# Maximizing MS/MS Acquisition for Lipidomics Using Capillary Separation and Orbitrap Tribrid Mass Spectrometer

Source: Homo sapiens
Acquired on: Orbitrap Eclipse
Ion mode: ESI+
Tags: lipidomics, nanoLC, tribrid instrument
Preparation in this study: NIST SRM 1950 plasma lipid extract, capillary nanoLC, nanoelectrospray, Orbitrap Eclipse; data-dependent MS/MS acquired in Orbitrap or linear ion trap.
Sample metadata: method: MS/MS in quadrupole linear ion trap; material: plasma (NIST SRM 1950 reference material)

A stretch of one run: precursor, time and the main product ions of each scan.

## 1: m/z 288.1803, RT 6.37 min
strong (>30%): 74.0191
medium (5-30%): 161.9040 165.0100 156.1460 147.0750 100.0070 83.0370 69.0110 55.9951 216.0160 144.1090 88.0680 270.1210 271.0941 204.0580 85.0450 220.0330 228.1751

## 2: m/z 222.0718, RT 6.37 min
strong (>30%): 204.0110
medium (5-30%): 73.0431 91.0380 74.0281 92.1130 165.9170
weak (<5%): 202.0540

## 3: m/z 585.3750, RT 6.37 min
strong (>30%): 284.1451 184.2060 385.2340 202.1950 302.2550
medium (5-30%): 485.4741 123.1140 402.1271 485.1720 216.0271 170.0111 449.1971 246.0801 226.9300 168.9790 84.0020 166.0720 517.5190

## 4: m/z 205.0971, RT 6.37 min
strong (>30%): 146.0141 188.0741 148.9740
medium (5-30%): 143.9960 118.0031 159.0020 132.0481 170.0411 123.1050 84.9651 121.0661 90.9620 187.0240 145.0170
weak (<5%): 87.0430 131.0181 124.0320 163.9500

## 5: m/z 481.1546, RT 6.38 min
strong (>30%): 218.8710 90.9690 216.9050 226.8390 208.9181 158.8910 80.8690 277.0320
medium (5-30%): 230.9910 286.9620 298.7330 412.6750 344.7401 413.1190 160.9441 340.0781 140.8490 345.2001

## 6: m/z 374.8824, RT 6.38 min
strong (>30%): 91.0250 170.9080
medium (5-30%): 158.9270 249.0830 233.9671 238.8081 99.0220 80.8910 191.0131 251.9361 254.9500 256.8560 306.8530 284.8701 231.9360 270.9500 286.8681 134.9811

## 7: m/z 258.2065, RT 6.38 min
strong (>30%): 57.9581 158.0760 101.0510 123.0920 229.9850
medium (5-30%): 213.8501 216.0430 101.9830 201.9521 211.9380 118.0730 57.0160 81.0270 159.8570 84.0270 196.9081 200.1140 240.0600

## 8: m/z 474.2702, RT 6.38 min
strong (>30%): 216.1040 260.1460 123.1120
medium (5-30%): 158.9931 176.0471
weak (<5%): 242.1510

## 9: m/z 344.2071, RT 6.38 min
strong (>30%): 203.0280
medium (5-30%): 144.1330 221.0791 220.0950 202.0610 163.9940 123.1350 216.0661
weak (<5%): 89.0261

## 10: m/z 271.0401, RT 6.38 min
strong (>30%): 134.9621 105.0400
medium (5-30%): 142.0820 87.9621 130.0640 220.8721 80.9891 99.0320 117.0110 242.8730 55.0250 123.0770 56.9820 145.0230 90.9270 164.9420 83.0081
weak (<5%): 102.0120

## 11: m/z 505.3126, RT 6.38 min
strong (>30%): 505.3181 102.0810 405.1700
medium (5-30%): 301.2170 184.2070 216.2330 418.9960 91.0270 417.1730 469.3880 467.2940 437.2520 458.6690 458.3371 166.9171 149.0220 123.0650 298.9680

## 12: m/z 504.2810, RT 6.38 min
strong (>30%): 216.1240 102.0520 404.1950 299.9151 158.9590 260.2700 468.3860 289.8580 163.9910 360.0580
medium (5-30%): 188.9731 290.1780 149.0720 454.1711 245.9891 250.8980 320.0571 485.6960

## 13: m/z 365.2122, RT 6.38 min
strong (>30%): 90.9731 242.0320 244.9320 161.0210 188.9260 202.1230 81.0390 158.9611 249.0600 143.0310 296.8541 123.0800 243.0930 102.0961 203.0200
medium (5-30%): 265.1981 208.8990 297.2231

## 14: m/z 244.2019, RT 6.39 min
strong (>30%): 84.9611 144.0760 83.0701 159.9250 164.0580 54.9400 87.0510 104.0750 215.9881 226.0551 102.9390
medium (5-30%): 112.0110 102.1200 157.8911 129.9641 176.0510 72.9430 123.1500

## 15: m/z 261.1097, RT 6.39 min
strong (>30%): 81.0020 134.9520
medium (5-30%): 243.2300 148.9871 203.0080 159.1470 56.9000 82.9370 160.1241 90.9450 219.1650 182.9631
weak (<5%): 176.8730 217.1050 105.0741 119.0310

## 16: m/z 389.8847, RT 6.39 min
strong (>30%): 90.9401 102.1130 202.1210 290.0551 285.0261 225.7990 143.0560 275.8871
medium (5-30%): 248.8200 81.0531 216.0011 84.0900 267.0060 185.8641 163.9900 158.9710 253.8810 184.0960

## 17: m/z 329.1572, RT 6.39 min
strong (>30%): 98.9090 203.0940 134.9180
medium (5-30%): 81.0070 270.8580 123.0321 162.8850 239.9370 174.8461 216.0950 221.9680 229.1561 183.2021 300.9200 260.7581 197.0711 187.0630 104.9980

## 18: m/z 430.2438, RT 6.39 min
strong (>30%): 218.2000 216.1080 217.1370 158.9070 123.0520 90.9460
medium (5-30%): 227.1100 159.8880 124.0751 133.0750 176.0180 228.0560 119.1120 362.1561 227.7550 81.0400 226.7760 91.9660

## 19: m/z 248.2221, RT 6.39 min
strong (>30%): 106.1010
medium (5-30%): 56.9800 88.0760 221.9240 204.0160 230.0840
weak (<5%): 159.9820 70.0220

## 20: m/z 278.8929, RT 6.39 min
strong (>30%): 148.9720
medium (5-30%): 80.9390 57.0061 142.9630 90.9130

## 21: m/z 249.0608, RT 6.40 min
strong (>30%): 161.1331 118.0900 191.0060 193.0840 220.9300 57.0310 58.9650 106.1040
medium (5-30%): 133.1500 189.0451 118.9701 80.9070 137.0761 231.0550 95.0851 104.9740 108.9601 123.0470

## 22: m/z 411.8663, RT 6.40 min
strong (>30%): 226.0260 91.0220 275.9610 80.9891 208.8920 315.8040
medium (5-30%): 218.0290 184.1920 365.8271 163.8351 286.1201 216.9720 247.7541 82.9440 344.1091 297.7970 354.2141 325.8830

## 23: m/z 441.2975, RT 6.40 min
strong (>30%): 99.0571 140.1820 102.0530
medium (5-30%): 352.1220 341.2390 123.0791 184.1590 80.9830 315.1700 202.1421 202.9741 135.0081 216.1760 360.3841 143.0270 373.1960 304.8660
weak (<5%): 100.0791

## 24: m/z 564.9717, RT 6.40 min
strong (>30%): 240.9550 226.9920 485.3531
medium (5-30%): 292.9940 360.7670 308.8030 376.8311 377.2101 370.7241 234.9180 105.0330 243.0230 158.9460 392.7231 302.9540 361.1611 410.7650 398.9500

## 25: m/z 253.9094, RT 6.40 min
strong (>30%): 90.8911 236.0320
medium (5-30%): 197.8680 99.0300 80.9890 123.1190 140.9731 87.1230 136.8350 123.9680 226.2461 230.1010 181.9570 139.0060 185.9080 152.0940 135.8560 107.1401

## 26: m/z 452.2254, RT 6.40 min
strong (>30%): 298.1501
medium (5-30%): 84.0720 247.9810 166.1231 143.0021 123.1061 316.1400 337.9641 80.9950 315.7701

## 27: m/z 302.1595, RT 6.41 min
strong (>30%): 102.0800 123.1111
medium (5-30%): 202.1810 57.9470 81.0671 162.0060 99.0100 62.0360 175.9460 86.0400 145.0090
weak (<5%): 128.1690 242.9420

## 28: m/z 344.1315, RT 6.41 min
strong (>30%): 202.9830 144.1121
medium (5-30%): 123.0950 91.0100 216.0780 86.0601 81.0220 102.1010 327.0100 225.8781 203.9541 163.8830 159.0230 88.9790 202.0520 275.7961 82.9780 145.0420

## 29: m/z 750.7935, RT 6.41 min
strong (>30%): 216.8040 226.9790 410.9341
medium (5-30%): 342.7670 353.0141 386.7600 343.0810 432.7451 158.8990 479.1161 217.1511 478.5740 410.4371 420.7270 418.8400 554.4590 367.0311 207.0301

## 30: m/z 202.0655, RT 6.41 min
strong (>30%): 102.0910 61.9660
medium (5-30%): 145.0551 85.0151 84.0591 43.9151 123.1230 57.0071
weak (<5%): 99.0510

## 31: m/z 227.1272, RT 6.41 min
strong (>30%): 90.9491
medium (5-30%): 54.9841
weak (<5%): 72.9790

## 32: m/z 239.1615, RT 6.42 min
strong (>30%): 221.0420 91.0080 44.9421 89.0011 72.9221
medium (5-30%): 105.0271 95.0700 81.0031 56.9220 148.8730 133.0970 109.1480 83.0290 111.0940 163.0391 179.1411 183.2000 127.0830

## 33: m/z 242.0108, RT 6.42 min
strong (>30%): 157.9191 215.9980 86.0200 126.1350 159.9371 175.9420 114.0751
medium (5-30%): 213.9641 233.8400 100.9220 164.0270 158.9700 104.9620 129.8640 123.1140
weak (<5%): 99.0261 56.9470

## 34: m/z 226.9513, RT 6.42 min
strong (>30%): 90.9980 54.9691 92.1260 84.0981
medium (5-30%): 83.1000 199.9830 88.0250 98.9890 144.9760 72.9540 217.9650 81.0440 84.9130 210.2060 59.9250 109.0550 110.0590 95.1020

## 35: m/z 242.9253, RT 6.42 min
strong (>30%): 102.1070 123.0840 143.0031 202.0791
medium (5-30%): 81.0291 56.9100 144.9711 61.9621 84.0731 193.1040 102.9570 85.0130 116.0591 67.0791 128.0820
weak (<5%): 57.9810 116.9790

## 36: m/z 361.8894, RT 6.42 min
strong (>30%): 226.0100 91.0411
medium (5-30%): 102.0490 104.9710 275.9120 163.9711 81.0141 123.1501 244.0550 197.9840 176.0191 241.9800 208.8990 262.1610 333.7180 82.8870
weak (<5%): 221.1470 247.8630

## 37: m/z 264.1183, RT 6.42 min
strong (>30%): 222.0791 204.0361
medium (5-30%): 58.0350 123.0660 102.0151 144.1640 221.1221 81.0530 206.0950

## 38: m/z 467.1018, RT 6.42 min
strong (>30%): 135.0290 262.8860 330.9440 218.9180 90.9020 270.9281 80.9371 272.9060 195.0151 340.9330
medium (5-30%): 370.7961 202.1140 352.9301 232.8641 249.0270 408.9611 158.9981 288.9411

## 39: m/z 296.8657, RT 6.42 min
strong (>30%): 227.0070 90.9270 160.9120 80.9130 225.0181
medium (5-30%): 282.9300 281.0260 73.0870 170.9850 229.0690 54.9181 225.8980 92.9570 82.8671 239.0050 88.9901 92.1241 223.1641

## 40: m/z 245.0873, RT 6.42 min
strong (>30%): 203.9910 222.1490 145.0160 84.0301
medium (5-30%): 160.9550 202.1081 144.1560 227.0381 102.0540 126.0880 84.8980 99.0230 64.9481 163.0500 216.9870 104.0500 80.9570 83.0450

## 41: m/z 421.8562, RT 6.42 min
strong (>30%): 325.8470 90.9980 80.9441 217.9310 216.9230 307.8600 158.9060 227.9341 285.8231 150.0111 123.1101 159.8400
medium (5-30%): 218.2741 226.8001 202.1240 142.9280 215.0770 102.0560

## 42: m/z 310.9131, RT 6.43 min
strong (>30%): 239.0910 221.1220 224.9771 242.8680
medium (5-30%): 91.0260 174.9480 184.8700 72.9910 230.8611 80.9270 106.8891 134.9640 227.1010
weak (<5%): 232.8411

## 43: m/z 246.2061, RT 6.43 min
strong (>30%): 102.1230 115.0640 204.1660 161.8900 99.0510 163.9550 84.0221 217.9491 101.0110 69.0770
medium (5-30%): 73.0341 189.0081 144.9380 146.0560 85.0500 202.0031 222.0180 189.9670

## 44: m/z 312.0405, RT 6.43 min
strong (>30%): 176.0770 263.9740 240.0580
medium (5-30%): 91.0450 226.0681 222.0850 86.0581 221.1801 239.1131 220.8770 224.9390 80.9941 190.0520 107.8930 194.9710 215.9280
weak (<5%): 72.9890 163.9640

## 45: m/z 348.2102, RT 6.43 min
strong (>30%): 184.1780
medium (5-30%): 99.0771 141.9720 225.0970 169.0210 83.9440 123.0210 102.0850 191.0111 202.1030
weak (<5%): 223.9870

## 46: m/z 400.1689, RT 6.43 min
strong (>30%): 258.9620 221.1411 352.2021 215.0600
medium (5-30%): 240.9890 269.0970 184.9410 212.9990 220.7981 277.0551 86.0090 211.0391
weak (<5%): 129.0871 183.0990 123.1550 166.9300 102.0710 199.1210

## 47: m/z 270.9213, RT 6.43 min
strong (>30%): 135.0430 105.0731
medium (5-30%): 116.9940 202.9920 242.9320 144.9861 80.8880 90.9761 164.9060
weak (<5%): 142.0460 102.0100 123.1280

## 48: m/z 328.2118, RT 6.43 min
strong (>30%): 123.1140 202.1380 221.0420 228.1431 102.1080 238.9820 81.0250 143.1141 216.1410 225.0410 145.0660
medium (5-30%): 184.1240 98.9960 158.1290 83.9761 187.0200 243.2081 187.9140

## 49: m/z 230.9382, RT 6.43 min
strong (>30%): 64.8880 105.0540 80.9580 162.9690 212.9890
medium (5-30%): 157.0550 183.0020 167.0210 115.0481 121.0320 158.9600 148.9011 203.0300 84.9450 171.0320 118.9911 175.0620 83.1150

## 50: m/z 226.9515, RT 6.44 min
strong (>30%): 99.9841
medium (5-30%): 91.0171 68.9981 108.0791 54.8970 114.0170 88.0130 83.0650 80.9590 92.8850 115.0680 123.0910 56.9920 150.9981 109.0930 95.1210 145.0730 211.0741

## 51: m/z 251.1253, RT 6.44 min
strong (>30%): 58.9400
medium (5-30%): 148.9580 98.9810 56.9220 135.0450 120.0421 95.0960 233.2661 153.0661 81.0220 190.8920 102.0610
weak (<5%): 121.1110 232.8870 117.0600

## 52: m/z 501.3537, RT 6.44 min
strong (>30%): 501.3550
medium (5-30%): 401.1930 102.0380 200.2300
weak (<5%): 142.1300 184.0441 257.1151 297.9691 422.8330 162.0681 471.3940 329.1690 441.2811 216.0230 229.0261 356.3300 202.8310 168.1211

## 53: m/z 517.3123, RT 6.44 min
strong (>30%): 102.1040 449.3530 302.1371
medium (5-30%): 257.1820 470.2701 122.9650 221.1010 200.2450 239.0650 224.7870 142.1130 328.1410 225.1400 417.2300 355.0730 202.1030 162.1650 358.8711

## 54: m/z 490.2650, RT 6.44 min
strong (>30%): 246.1021 102.1270 123.0600
medium (5-30%): 98.9530 390.3870 390.0130 216.8760 206.0621 150.0051 422.3051 216.2120 144.9320 140.1340 417.7040 128.1570 313.1830 227.0350 295.9801

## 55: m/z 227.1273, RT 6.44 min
strong (>30%): 90.9361 91.9140 54.9950
medium (5-30%): 55.9340 83.0820 145.0380 72.9891 200.1010 59.9320 88.0700 56.9500 81.0210 128.0600 86.8761 85.0130 71.0730 64.9130 98.9930

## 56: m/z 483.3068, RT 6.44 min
strong (>30%): 483.3030 102.0800
medium (5-30%): 182.1360 383.3530 299.1451 184.1490 123.0920
weak (<5%): 302.1750 385.2200 83.0570 226.9410 382.9560 343.0850 158.9161 289.0121 347.0140 415.2890

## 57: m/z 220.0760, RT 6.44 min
strong (>30%): 220.0760 202.0300 96.0240 141.9980 95.0110 135.9410
medium (5-30%): 118.9350 88.0540 131.9980 136.9750 140.9420 104.9260 107.9731 177.0161 117.0100 90.8610 153.9251 159.0871

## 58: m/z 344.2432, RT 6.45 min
strong (>30%): 203.0760 144.0560 123.1251
medium (5-30%): 81.0890 163.9440 102.0390 159.0161 91.0880 89.0580 215.9680 104.1020 326.9220 202.1360 103.0730 134.9361 162.8511 220.0870 143.0450

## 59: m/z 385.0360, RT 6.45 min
strong (>30%): 225.0500 249.0000 239.0280 221.0641 102.1031
medium (5-30%): 299.0140 99.0820 148.9860 191.0040 227.0401 166.9270 202.1860 90.9810 123.0570 334.6720 73.0440 81.0470 159.9630

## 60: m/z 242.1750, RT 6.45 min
strong (>30%): 157.8940 215.9780 85.9980 126.0490 175.9671 160.0291
medium (5-30%): 213.9921 114.0220 233.9970 101.0130 123.0670 158.9580 80.9710 141.9810
weak (<5%): 56.9740 99.0801 163.9541

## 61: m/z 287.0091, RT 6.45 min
strong (>30%): 82.8951 90.9890
medium (5-30%): 99.0050 166.9120 219.0410 160.8350 240.9270 189.0290 161.8880 151.0090 268.9700 73.0320 143.0430 159.0431 68.9870
weak (<5%): 62.9590 111.0850 244.9480

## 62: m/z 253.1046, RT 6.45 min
strong (>30%): 99.0370 197.1080 56.9690 184.8831 141.0070 123.0691 81.0490 69.0891 179.0070 228.9150
medium (5-30%): 135.0380 95.0841 97.0450 126.9410 150.9840 225.1760 164.9040 82.9911

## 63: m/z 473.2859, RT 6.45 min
strong (>30%): 102.0390 373.1721 123.1131
medium (5-30%): 426.1920 128.1141 184.0590 216.1581 298.8671 292.9320 201.0090 172.9701 216.9010 80.9970 353.2010 202.1621 302.1660 250.1110 404.8820

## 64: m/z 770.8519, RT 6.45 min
strong (>30%): 226.8970
medium (5-30%): 362.8881 158.9560 430.8030 295.0190 498.4770 90.9031 567.2100
weak (<5%): 440.9581 216.8671 446.6821

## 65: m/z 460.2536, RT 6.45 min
strong (>30%): 216.0811 460.2570 246.0800 360.1210 123.1510
medium (5-30%): 102.1090 159.0110 320.1820 176.0271 225.0420 145.0500
weak (<5%): 298.0860 242.0871 189.1171 149.0341

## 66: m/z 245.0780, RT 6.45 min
strong (>30%): 145.0440 204.0070 222.0450 84.1161 99.0740 202.1340 227.0121 102.1130 126.0430 217.0220
medium (5-30%): 84.9370 162.9860 161.0770 80.9971 64.9350 87.1020 170.0601 177.0320

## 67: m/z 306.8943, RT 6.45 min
strong (>30%): 90.9520 170.9010
medium (5-30%): 249.0480 163.9910 166.0260 191.0920 80.9470 165.0131 99.0860 247.1450 187.0061 82.9930
weak (<5%): 238.8280 239.2181 189.1430 163.0681 158.9130 289.2220

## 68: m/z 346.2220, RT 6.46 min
strong (>30%): 102.1151 247.0390 143.0380 90.9351 224.0700 246.1460 80.9201 123.1490 103.1281
medium (5-30%): 159.0040 279.0730 211.0151 124.0620 206.1260 144.9900 108.0221 202.1280 219.0100

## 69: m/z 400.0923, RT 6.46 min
strong (>30%): 221.1140 352.1711 259.0270
medium (5-30%): 215.0421 268.9760 241.1480 240.8110 123.0500 143.0930 80.9990 247.1071 158.1700 101.9521 202.0900 88.0050 212.9990 199.1001 274.1731

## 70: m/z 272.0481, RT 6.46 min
strong (>30%): 57.9501 123.0660
medium (5-30%): 164.0510 80.9910 140.1331 115.0680 56.9930 135.9890 84.0420 91.0031 102.1341 134.9570 104.9751
weak (<5%): 66.9570 144.9720 202.1260

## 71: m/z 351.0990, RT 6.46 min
strong (>30%): 104.9171 227.9771 202.1241 81.0080 123.1060 282.9110 102.0770 215.0380 242.9241 146.9430 293.0880 143.0950
medium (5-30%): 224.9000 230.9930 101.0400 193.0021 184.1170 284.7650

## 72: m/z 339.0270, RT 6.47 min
strong (>30%): 134.9460 203.0641 270.8980 90.9921 172.9841
medium (5-30%): 105.0270 185.1160 158.9281 242.9300 80.9210 220.9890 82.9520 184.0970 144.9120 288.7940 142.9810
weak (<5%): 213.0330 64.9280

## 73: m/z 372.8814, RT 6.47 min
strong (>30%): 91.0311 123.1110 216.2050 158.9391 134.9570
medium (5-30%): 287.0740 142.9840 80.9550 102.0250 236.9010 73.0050 202.0210 247.0040 246.1760 217.0850 356.9921 124.1591 203.0881

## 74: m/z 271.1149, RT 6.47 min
strong (>30%): 134.9191 105.0070
medium (5-30%): 142.0771 80.9901 117.0850 242.8990 220.8930 123.1190 203.0421 90.9680 88.0431 56.9921 83.0030
weak (<5%): 144.9431
